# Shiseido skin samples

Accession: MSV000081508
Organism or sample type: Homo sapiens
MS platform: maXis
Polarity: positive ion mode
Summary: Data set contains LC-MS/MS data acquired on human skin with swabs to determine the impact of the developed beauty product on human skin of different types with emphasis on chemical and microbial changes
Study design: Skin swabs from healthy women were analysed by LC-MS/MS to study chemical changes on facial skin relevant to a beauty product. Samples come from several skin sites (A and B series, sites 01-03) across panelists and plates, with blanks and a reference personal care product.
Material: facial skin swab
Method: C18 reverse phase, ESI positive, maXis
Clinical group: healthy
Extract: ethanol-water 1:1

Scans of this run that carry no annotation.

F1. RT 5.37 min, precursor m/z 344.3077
101.061:2|109.095:2|240.230:4|273.255:3|278.283:14|279.288:4|288.268:8|291.267:2|291.277:2|306.281:7|307.275:2|308.295:100|308.353:2|309.295:20|310.265:2|310.297:3|326.309:26|327.307:7|328.305:3|342.364:2

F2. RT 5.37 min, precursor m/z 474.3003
81.032:27|87.049:26|87.080:23|89.065:25|103.078:45|117.089:100|131.106:52|133.084:33|146.110:28|147.096:29|149.113:26|175.131:38|177.119:27|191.129:39|193.143:25|199.091:24|266.143:25|353.307:24|361.360:26|426.866:29|436.175:27|449.269:23

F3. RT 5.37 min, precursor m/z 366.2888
167.076:51|214.983:53|216.117:69|224.971:53|252.950:60|265.136:52|305.154:100|330.182:74|348.017:47|360.134:65

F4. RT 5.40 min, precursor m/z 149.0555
105.033:18|149.058:100

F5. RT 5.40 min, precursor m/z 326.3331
141.126:52|149.050:57|192.184:60|207.062:22|232.046:75|239.223:76|245.070:37|268.263:57|285.180:53|288.030:43|307.157:100|311.114:67|324.330:49|324.820:24

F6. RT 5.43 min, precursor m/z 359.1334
105.034:7|136.919:17|154.932:7|172.941:6|182.953:6|185.904:8|190.953:32|208.967:17|239.182:6|243.160:7|255.229:9|271.921:8|305.112:6|323.122:28|341.127:100|341.205:7|341.241:8|342.135:28|343.127:10|348.866:6|350.156:8|357.185:6

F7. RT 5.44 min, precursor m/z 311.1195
109.101:90|127.004:71|142.942:100|193.140:24|211.181:86|212.892:76|257.024:88|262.301:16|294.208:51|294.274:46|309.176:86|309.199:38

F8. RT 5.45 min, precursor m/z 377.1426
109.050:15|190.947:14|240.124:14|251.109:20|251.161:14|267.158:14|308.892:19|310.878:16|324.124:14|341.127:100|341.208:11|342.130:19|353.882:12|359.141:73|359.242:16|359.411:19|360.168:13|361.140:14|364.679:11|371.234:12|375.105:18|375.364:11

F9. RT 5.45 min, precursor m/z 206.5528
129.851:21|152.938:86|186.947:67|187.019:100|189.081:76

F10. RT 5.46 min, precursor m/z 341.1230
97.105:86|172.948:92|190.952:72|208.966:58|211.143:82|219.920:59|229.206:62|240.227:40|249.216:62|261.181:57|265.911:47|272.924:53|279.103:20|298.919:36|313.142:65|322.980:45|323.236:47|325.250:50|333.827:28|334.176:47|338.891:68|339.248:100

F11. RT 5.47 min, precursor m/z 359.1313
133.965:16|136.921:14|148.014:12|172.943:25|189.080:12|190.951:90|195.053:11|201.131:15|223.172:12|243.165:11|252.116:9|253.910:14|262.918:12|283.081:14|299.115:12|305.104:13|323.129:14|324.123:10|339.222:12|341.132:100|341.209:9|341.364:15

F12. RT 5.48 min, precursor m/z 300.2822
252.266:6|264.265:3|282.278:100|283.280:22|284.286:2
